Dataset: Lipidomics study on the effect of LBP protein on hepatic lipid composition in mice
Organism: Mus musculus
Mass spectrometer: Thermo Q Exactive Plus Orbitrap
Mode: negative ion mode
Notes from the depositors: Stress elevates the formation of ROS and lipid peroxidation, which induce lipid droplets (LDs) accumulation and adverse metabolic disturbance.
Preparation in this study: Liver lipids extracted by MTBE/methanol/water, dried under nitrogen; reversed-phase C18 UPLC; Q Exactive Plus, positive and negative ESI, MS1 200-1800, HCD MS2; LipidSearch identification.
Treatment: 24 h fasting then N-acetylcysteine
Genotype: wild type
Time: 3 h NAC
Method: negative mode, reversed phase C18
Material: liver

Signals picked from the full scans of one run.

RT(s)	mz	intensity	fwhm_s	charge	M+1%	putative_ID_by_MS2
61	498.2895	1.5e6	9	1	34
61	231.1234	1.5e6	8	1	12
62	328.1070	1.9e6	7	-	-
62	344.1348	1.9e6	7	1	20
62	279.0890	1.3e6	5	-	-
64	484.1759	2.4e6	8	1	28	C21H30N3O8S-
64	450.1917	1.6e6	8	1	20
64	438.1702	1.3e6	7	1	17	C20H28N3O6S-
64	374.1754	1.2e6	8	1	23
68	329.2332	2.5e6	12	1	19
71	453.2858	1.1e7	12	1	28
71	393.2647	3.9e6	11	1	24
71	271.0975	3.8e6	9	1	18
71	353.2333	1.2e6	12	1	22	C20H33O5-
72	236.0782	2.2e6	10	1	10
73	407.2802	6.2e6	12	1	27
73	265.1478	2.5e6	11	1	14
73	267.1138	1.7e6	10	1	15
75	293.1758	3.2e6	11	1	20	C17H25O4-
79	361.2384	3.5e6	14	-	-
79	666.0603	2.1e6	12	1	44
80	313.2383	1.8e6	14	1	20	C18H33O4-
84	619.2892	3.6e6	14	1	31	LPI 20:4, C29H49O12P [M-H]-
84	586.3158	1.3e6	12	1	32	LPC 20:5, C28H48NO7P [M+HCOO]-
88	386.2371	1.1e7	10	1	22
88	410.2370	3.7e6	11	1	21
88	562.3155	2.4e6	11	1	34	LPC 18:3, C26H48NO7P [M+HCOO]-
88	337.2384	1.6e6	18	1	19
88	325.1842	1.6e6	11	1	25
90	251.1651	2.9e6	10	1	18
90	507.2728	2.0e6	12	1	29
91	612.3310	9.8e7	12	1	35	LPC 22:6, C30H50NO7P [M+HCOO]-
91	552.3097	2.5e6	12	1	31	C29H47NO7P-
92	295.2276	4.2e6	11	1	21	C18H31O3-
92	343.2277	2.4e6	14	1	24
92	1155.6637	1.6e6	8	1	53
94	1091.6119	1.8e6	8	1	53
95	524.2781	1.5e8	12	1	30
95	588.3312	8.8e7	12	1	31	LPC 20:4, C28H50NO7P [M+HCOO]-
95	528.3093	2.5e6	11	1	33	C27H47NO7P-
95	1067.6112	2.1e6	9	1	68
95	1131.6637	1.9e6	9	1	64
96	1107.6629	1.7e6	11	1	56
96	768.3481	1.4e6	9	1	36
98	564.3308	9.8e7	13	1	29	LPC 18:2, C26H50NO7P [M+HCOO]-
98	362.2370	4.6e6	12	1	24
98	1043.6121	2.8e6	11	1	51
98	538.3147	1.5e6	13	1	29
98	303.2328	1.3e6	12	1	31
99	500.2783	8.7e7	13	1	29
99	319.2277	4.1e6	12	1	19	C20H31O3-
99	504.3097	3.0e6	12	1	32	C25H47NO7P-
99	1019.6119	1.5e6	11	1	54
100	339.1998	1.9e6	15	-	-
103	476.2782	2.1e7	12	1	28	C23H44NO7P [M-H]-
103	509.2883	2.5e6	12	1	33
104	388.2527	6.6e6	11	1	27
104	483.2727	1.4e6	11	1	24	LPG 16:0, C22H45O9P [M-H]-
106	590.3468	3.4e6	9	1	34
115	369.3121	1.4e6	12	1	21
115	366.2648	1.3e6	12	1	22
119	540.3302	1.5e8	12	1	28
119	480.3096	5.8e6	12	1	26
119	1035.6645	3.8e6	10	1	59
120	608.3188	1.6e6	14	1	32
120	1061.6799	1.3e6	12	1	44
122	528.3093	1.7e6	14	1	34
123	566.3465	2.8e7	18	1	30	LPC 18:1, C26H52NO7P [M+HCOO]-
123	295.2277	3.7e6	12	1	19	C18H31O3-
123	947.6117	2.8e6	10	1	55
123	336.2544	2.0e6	11	1	19
125	452.2783	9.5e7	12	1	24	LPE 16:0, C21H44NO7P [M-H]-
126	520.2658	1.2e6	15	1	30
130	342.2649	1.3e6	11	1	23
131	478.2938	2.9e7	12	1	26
131	795.2743	1.3e6	12	1	57
133	599.3208	3.4e6	14	1	33	LPI 18:0, C27H53O12P [M-H]-
134	350.2700	2.1e6	10	1	25
140	554.3464	3.6e6	11	1	30
141	436.2833	1.7e6	11	1	23	C21H43NO6P-
141	418.2964	1.2e6	11	1	28
144	410.2734	2.0e6	12	1	25
148	312.2543	2.0e6	11	1	20
148	466.2938	1.9e6	13	1	24
149	401.1425	2.6e6	10	1	32
159	377.1425	4.2e6	8	1	25
159	338.2700	1.6e6	18	1	21
165	568.3619	1.3e8	12	1	31
165	508.3408	4.3e6	12	1	28	C25H51NO7P-
165	1091.7266	3.0e6	11	1	63
166	326.2700	6.5e6	10	1	19
166	440.3169	2.2e6	8	1	28
166	378.3012	2.2e6	8	1	26
166	450.3012	2.2e6	11	1	44
166	395.2202	1.7e6	8	1	28
167	327.2329	4.9e7	9	1	23	C22H31O2-
167	426.3015	9.2e6	9	1	30
167	655.4738	3.4e6	8	1	49	C44H63O4-
167	636.3501	2.2e6	15	1	32
167	271.2278	2.0e6	11	1	18	C16H31O3-
169	754.3910	3.1e6	14	1	59
169	514.1663	1.9e6	14	1	43
169	738.3963	1.3e6	14	1	60
170	352.2857	7.3e6	11	1	24
170	472.1556	1.6e6	15	1	35
171	1003.6744	1.8e6	11	1	61
173	386.2735	1.1e7	12	1	23	C21H41NO3S [M-H]-
173	427.1581	1.1e7	15	1	33
174	416.3171	2.3e6	11	1	29
175	480.3095	1.5e8	13	1	26
175	961.6274	2.0e6	10	1	56	C46H95N2O14P2-
175	297.2433	1.8e6	19	1	19	C18H33O3-
177	548.2972	3.1e6	17	1	27
179	635.5074	1.2e6	11	1	42
181	517.3189	1.3e6	11	1	29
182	392.3171	5.2e6	9	1	26
183	667.5336	1.9e7	9	1	39
183	412.2891	1.4e7	8	1	25
183	303.2328	1.3e7	11	1	21
183	403.1582	1.2e7	12	1	29
183	666.5371	4.3e6	9	-	-
183	693.5490	2.6e6	20	-	-
183	429.1949	1.9e6	12	1	32
183	370.2962	1.8e6	8	1	27
185	735.5210	2.4e6	11	1	43
185	706.3910	1.7e6	13	1	58
191	429.1739	1.4e6	8	1	31
197	313.2384	2.7e6	11	1	19
197	477.3044	2.0e6	9	1	26
197	342.2470	1.5e6	12	1	25
198	463.2889	9.8e6	8	1	28
198	231.9314	4.5e6	12	-	-
198	582.3783	1.2e6	12	1	36	LPC 19:0, C27H56NO7P [M+HCOO]-
200	379.1582	1.4e7	17	1	30
200	354.3013	9.0e6	9	1	24
200	279.2328	6.4e6	12	1	20
200	464.3143	5.6e6	9	1	24	C23H47NO6P-
200	658.3913	4.7e6	13	1	46
200	265.1478	2.7e6	12	1	13
200	466.1662	2.4e6	9	1	32
200	384.3119	1.5e6	9	1	23
201	424.1559	3.0e6	17	1	27
201	642.3964	2.3e6	13	1	52
201	398.1321	1.4e6	13	1	28
202	402.3013	1.5e7	8	1	27	C25H41NO3 [M-H]-
203	495.3144	1.6e6	9	1	36
205	299.2590	1.4e6	11	1	20
209	380.3169	1.2e6	10	1	26
213	429.1738	1.2e6	11	1	32
217	428.3169	2.8e6	13	1	30
220	405.1738	1.2e6	11	1	30
224	368.3169	2.2e6	11	1	25
230	465.3042	3.5e7	14	1	31
230	533.2917	2.0e6	14	1	32
237	540.3307	1.2e6	6	-	-
244	431.1894	1.9e6	8	1	35
251	400.1559	1.7e6	14	1	29
252	231.9313	5.6e6	22	-	-
252	414.3047	4.2e6	11	1	25	C23H45NO3S [M-H]-
252	610.3910	4.0e6	11	1	48
253	355.1581	1.3e7	12	1	25
253	594.3964	2.0e6	11	1	45
253	442.1664	1.5e6	11	1	31
255	255.2328	1.9e6	12	1	16
255	374.1321	1.3e6	12	1	25
257	636.4070	1.6e6	5	1	41
261	479.3200	7.2e6	15	1	28
263	381.1738	1.1e7	5	1	29
263	281.2484	4.6e6	12	1	22
263	791.5837	4.4e6	14	1	45
263	265.1478	3.0e6	25	1	11
263	468.1820	2.3e6	8	1	31
263	662.4225	2.2e6	5	1	50
263	426.1715	1.6e6	7	1	33
264	722.5995	8.8e6	11	-	-
266	723.5961	4.1e7	12	1	44
266	299.9189	1.2e6	5	-	-
270	457.2263	1.9e6	8	1	32
289	736.5197	3.9e6	11	1	48
305	703.3670	2.3e6	10	1	48
305	589.3898	1.5e6	9	1	37	C30H57N2O7S-
333	443.2475	5.2e6	10	1	34
334	865.5029	2.9e7	10	1	54
334	933.4911	1.3e6	10	1	56
351	841.5027	5.2e7	7	1	52
351	383.1895	1.5e7	11	1	29
351	265.1478	3.2e6	11	1	13
351	605.4066	3.1e6	7	1	39
351	767.4874	1.5e6	7	1	43	PG 36:5, C42H73O10P [M-H]-
352	231.9313	4.5e6	8	-	-
352	666.4543	3.1e6	8	1	50
352	470.1976	1.9e6	8	1	37
352	283.2641	1.6e6	8	1	17
355	867.5178	4.7e6	7	1	48
355	602.4468	2.9e6	8	1	37	C33H64NO6S-
355	560.4358	2.3e6	7	1	35
356	961.6059	7.0e6	7	1	61
356	915.5995	5.6e6	7	1	59
356	913.5846	1.7e6	7	1	64
358	951.5770	4.1e6	7	1	64
358	409.2051	2.0e6	8	1	32
358	978.5960	1.4e6	6	1	64
359	817.5031	3.0e7	8	1	53
365	505.3324	2.2e6	8	1	36	C33H45O4-
366	604.4623	3.8e6	8	1	37
370	764.5508	4.4e6	7	1	49
376	793.5031	8.6e6	8	1	50
379	867.5184	3.3e6	8	1	56	PG 44:11, C50H77O10P [M-H]-
383	574.4516	1.7e6	8	-	-
387	769.5029	7.0e6	8	1	48	C42H75O10P [M-H]-
390	617.4213	1.2e6	7	1	37
392	618.4778	2.4e6	8	1	38
399	869.5343	2.0e6	7	1	56	PG 44:10, C50H79O10P [M-H]-
410	819.5188	1.5e7	7	1	50
412	618.4780	1.5e6	7	1	35
415	845.5343	4.0e6	7	1	56
417	922.5614	2.1e6	7	1	61	PC 44:12, C52H80NO8P [M+HCOO]-
420	798.5296	3.0e6	8	1	48
424	821.5343	3.8e6	11	-	-
426	816.5404	1.7e6	7	1	50	C42H78NO9P [M+HCOO]-
427	795.5187	1.3e7	7	1	49
427	822.5318	6.6e6	10	1	47	PC 36:6, C44H76NO8P [M+HCOO]-
427	719.5349	1.9e6	8	1	40
429	588.4672	4.9e6	7	1	37
431	769.5029	2.4e7	7	1	45
431	881.5190	8.1e6	7	1	54
433	824.5449	7.9e6	8	1	50	PC 36:5, C44H78NO8P [M+HCOO]-
435	898.5610	9.8e6	7	1	57	PC 42:10, C50H80NO8P [M+HCOO]-
435	834.5082	1.3e6	8	1	62	PE 44:12, C49H74NO8P [M-H]-
437	771.5183	1.8e7	7	1	46
438	632.4937	1.4e6	7	1	41
440	745.5507	4.6e6	8	1	44	C40H78N2O8P-
441	848.5453	7.1e6	14	1	52	PC 38:7, C46H78NO8P [M+HCOO]-
447	798.5299	5.6e6	7	1	48	PC 34:4, C42H76NO8P [M+HCOO]-
447	734.4772	2.7e6	7	1	48
448	793.5031	4.6e6	7	1	51	PG 38:6, C44H75O10P [M-H]-
448	925.5071	1.2e6	8	1	55
449	857.5188	5.6e7	8	1	51
449	231.9313	2.2e6	7	-	-
452	874.5606	3.2e7	8	1	54
452	806.4979	1.3e6	26	-	-	PS 38:6, C44H74NO10P [M-H]-
454	810.5085	3.8e6	7	1	52	PE 42:10, C47H74NO8P [M-H]-
454	821.5340	2.8e6	7	1	55	PG 40:6, C46H79O10P [M-H]-
455	760.4926	8.6e6	11	1	45	PE 38:7, C43H72NO8P [M-H]-
455	818.5561	1.8e6	7	1	45	C43H81NO11P-
455	797.5348	1.5e6	8	-	-	PG 38:4, C44H79O10P [M-H]-
455	819.5184	1.4e6	7	1	53
456	883.5344	1.4e7	8	1	52
458	848.5452	1.2e7	7	1	51	PC 38:7, C46H78NO8P [M+HCOO]-
459	774.5295	1.5e7	8	1	45	PC 32:2, C40H76NO8P [M+HCOO]-
461	833.5192	2.1e7	7	1	48
463	836.5453	8.7e6	7	1	53	PC 37:6, C45H78NO8P [M+HCOO]-
466	733.5507	9.1e6	7	1	44
466	859.5343	6.9e6	8	1	49
466	769.5030	6.1e6	7	1	49	PG 36:4, C42H75O10P [M-H]-
469	782.4982	1.2e6	30	1	51	PS 36:4, C42H74NO10P [M-H]-
470	850.5606	4.6e7	7	1	53	PC 38:6, C46H80NO8P [M+HCOO]-
470	786.5085	2.5e7	8	1	51	PE 40:8, C45H74NO8P [M-H]-
472	824.5459	3.4e7	7	1	50	PC 36:5, C44H78NO8P [M+HCOO]-
472	795.5189	1.5e6	10	1	50	PG 38:5, C44H77O10P [M-H]-
473	800.5452	3.5e7	8	1	48	PC 34:3, C42H78NO8P [M+HCOO]-
473	876.5757	1.2e6	7	1	54	PC 40:7, C48H82NO8P [M+HCOO]-
474	736.4929	5.8e6	7	1	47	PE 36:5, C41H72NO8P [M-H]-
476	823.5503	7.8e6	7	-	-
477	745.5031	3.3e7	7	1	44	PG 34:2, C40H75O10P [M-H]-
477	760.4925	1.9e7	7	1	48	C43H71NO8P-
477	248.9730	1.6e6	224	-	-
481	826.5607	8.1e7	7	1	51
481	894.5479	1.4e6	10	1	47
483	748.4921	1.1e7	7	1	44	PE 37:6, C42H72NO8P [M-H]-
483	771.5186	6.1e6	10	1	47
483	812.5462	5.8e6	7	1	51
485	871.5345	6.7e6	7	1	54	PI 37:4, C46H81O13P [M-H]-
485	915.6000	1.8e6	5	1	60
485	1191.7712	1.7e6	5	1	87
487	712.4927	2.4e6	12	-	-	PE 34:3, C39H72NO8P [M-H]-
490	762.5082	2.0e7	7	1	47
490	773.5341	1.4e7	7	1	44	PG 36:2, C42H79O10P [M-H]-
490	838.5610	1.3e6	11	1	57	PC 37:5, C45H80NO8P [M+HCOO]-
491	736.4928	1.5e7	7	1	45
492	800.5451	6.6e7	7	1	50	PC 34:3, C42H78NO8P [M+HCOO]-
492	797.5349	2.1e6	7	1	54	PG 38:4, C44H79O10P [M-H]-
492	868.5324	1.4e6	6	-	-	C44H80NNaO12P-
494	788.5465	1.3e7	5	1	48	PC 33:2, C41H78NO8P [M+HCOO]-
496	815.5317	1.7e6	7	1	53
496	918.5486	1.7e6	12	-	-	C48H82NNaO12P-
499	850.5605	5.6e8	8	1	52	PC 38:6, C46H80NO8P [M+HCOO]-
499	1656.1225	2.1e7	8	1	99
499	212.6401	6.1e6	8	2	16
499	790.5399	4.1e6	6	1	61	C45H78NO8P [M-H]-
499	212.8909	3.1e6	8	-	-
499	212.6467	2.8e6	8	2	16
499	212.8975	1.5e6	8	-	-
503	1553.1272	3.4e6	7	1	101
503	814.5628	1.3e6	15	-	-	PC 35:3, C43H80NO8P [M+HCOO]-
504	747.5664	9.6e7	7	1	45
504	687.5445	2.0e6	7	1	49
504	1682.1388	1.3e6	8	1	113
504	815.5637	1.2e6	12	-	-
505	876.5764	7.0e7	7	1	55	PC 40:7, C48H82NO8P [M+HCOO]-
505	894.5506	6.5e7	7	1	54
505	909.5505	7.4e6	8	1	56	PI 40:6, C49H83O13P [M-H]-
505	724.4928	5.9e6	7	1	43	PE 35:4, C40H72NO8P [M-H]-
505	1579.1418	1.2e6	5	1	74
507	738.5086	4.4e7	8	1	44	PE 36:4, C41H74NO8P [M-H]-
507	770.5132	7.3e6	9	1	65	C45H74NO7P [M-H]-
507	788.5232	5.2e6	7	1	65
507	838.5369	2.4e6	7	1	51	PE 44:10, C49H78NO8P [M-H]-
507	799.5500	2.4e6	11	-	-	PG 38:3, C44H81O10P [M-H]-
507	747.5009	2.0e6	8	1	61
507	778.5390	1.9e6	7	1	52
507	709.4819	1.9e6	7	1	60	C40H70O8P-
507	786.5077	1.6e6	7	1	47	PE 40:8, C45H74NO8P [M-H]-
507	760.4911	1.5e6	7	1	48
507	782.5348	1.5e6	7	1	38	C43H78NO9P [M-H]-
507	812.5238	1.4e6	7	1	57	PE 42:9, C47H76NO8P [M-H]-
508	744.4980	7.1e6	5	1	67	C43H71NO7P-
508	773.5369	4.0e6	9	1	43	PG 36:2, C42H79O10P [M-H]-
508	531.3497	3.6e6	7	1	32
508	736.4933	3.4e6	8	1	50
508	720.4980	2.7e6	7	1	44
508	906.6168	1.7e6	5	1	68	C47H88NO15-
508	265.1477	1.5e6	7	-	-
508	485.2730	1.4e6	7	-	-
508	816.5780	1.2e6	5	-	-
508	774.5068	1.2e6	10	1	44	C44H74NO8P [M-H]-
509	750.5049	8.4e6	5	1	42	C42H74NO8P [M-H]-
509	920.5665	7.4e6	7	1	54
509	530.2702	1.2e6	8	1	40
511	790.5397	4.5e7	7	1	52	C45H77NO8P-
511	712.4928	1.7e7	8	1	45	PE 34:3, C39H72NO8P [M-H]-
511	585.3296	4.6e6	7	1	47
512	759.5188	2.3e6	8	1	33	PG 35:2, C41H77O10P [M-H]-
514	700.4926	1.3e6	5	1	47	PE 33:2, C38H72NO8P [M-H]-
515	776.5463	1.1e7	5	1	45
515	773.5816	1.5e6	5	-	-	SM 36:2;O2, C41H81N2O6P [M+HCOO]-
515	902.5934	1.2e6	7	1	58	PC 42:8, C50H84NO8P [M+HCOO]-
516	834.5291	6.0e6	33	1	68	PS 40:6, C46H78NO10P [M-H]-
516	821.5352	2.5e6	6	1	53
516	554.4792	1.2e6	6	1	31	C33H64NO5-
518	826.5609	4.5e8	7	1	50
518	1608.1216	1.4e7	6	1	94
518	206.6401	5.2e6	7	2	14
518	206.8909	2.6e6	7	-	-
518	766.5415	3.3e6	7	1	47	C43H77NO8P-
518	206.6463	2.3e6	7	2	17
518	206.8971	1.2e6	7	-	-
519	1667.1130	5.1e6	6	1	100
519	221.3874	4.9e6	5	2	14
519	221.6383	2.5e6	5	-	-
520	885.5502	4.5e8	5	1	53
520	1544.0694	1.4e7	9	1	104
520	1649.0661	5.7e6	5	1	84
520	221.3944	2.6e6	5	-	-
520	221.6453	1.4e6	5	-	-
522	911.5668	1.4e6	5	1	67	PI 40:5, C49H85O13P [M-H]-
523	762.5080	8.0e8	7	1	47
523	1526.0225	2.8e7	4	1	90
523	301.2218	1.9e6	17	-	-
523	830.4965	1.5e6	8	1	40
525	1570.0844	4.3e6	6	1	102
525	864.5762	1.9e6	6	-	-	PC 39:6, C47H82NO8P [M+HCOO]-
525	746.5143	1.8e6	5	-	-
526	852.5763	8.3e7	5	1	56	PC 38:5, C46H82NO8P [M+HCOO]-
526	1552.0377	3.6e6	5	1	94
526	1597.1050	1.3e6	4	-	-
527	788.5243	2.3e8	5	1	50
527	747.5190	4.4e7	7	1	44
527	580.4953	4.9e6	5	1	37	C35H66NO5-
527	876.5771	3.0e6	5	-	-
527	870.5486	2.1e6	13	-	-
527	878.5896	1.7e6	5	-	-
528	1547.0882	6.0e6	5	1	52
528	1520.0697	5.2e6	6	1	92
528	834.5674	2.7e6	4	1	52
528	1584.1213	1.4e6	5	1	103
529	861.5501	7.9e6	6	1	45	PI 36:2, C45H83O13P [M-H]-
530	802.5606	6.9e8	7	1	48
530	742.5392	5.2e6	7	1	50
530	200.6460	3.6e6	7	2	14
530	200.8968	1.8e6	7	-	-
531	1560.1222	3.1e7	6	1	98
531	200.6400	7.7e6	7	2	13
531	200.8908	3.6e6	7	-	-
532	766.5393	2.1e6	5	1	55	C43H77NO8P-
534	797.5350	8.0e6	5	1	52	PG 38:4, C44H79O10P [M-H]-
534	744.5648	7.0e6	5	1	48	C41H78NO10-
534	749.5813	5.6e6	6	1	44	SM 34:0;O2, C39H81N2O6P [M+HCOO]-
534	878.5918	2.1e6	6	1	53	PC 40:6, C48H84NO8P [M+HCOO]-
534	794.5363	1.3e6	6	1	53	C44H77NO9P-
535	864.5765	1.4e7	5	1	52	PC 39:6, C47H82NO8P [M+HCOO]-
535	814.5375	1.9e6	5	1	38	PE 42:8, C47H78NO8P [M-H]-
536	828.5765	1.2e8	7	1	51
536	810.5294	2.1e7	29	1	49
536	1586.1363	3.6e6	6	1	101
536	207.1440	1.5e6	7	-	-
536	1612.1499	1.4e6	5	1	65
539	1496.0700	5.6e6	5	1	89
539	1175.7770	5.3e6	5	1	74
539	1522.0842	3.5e6	10	1	88
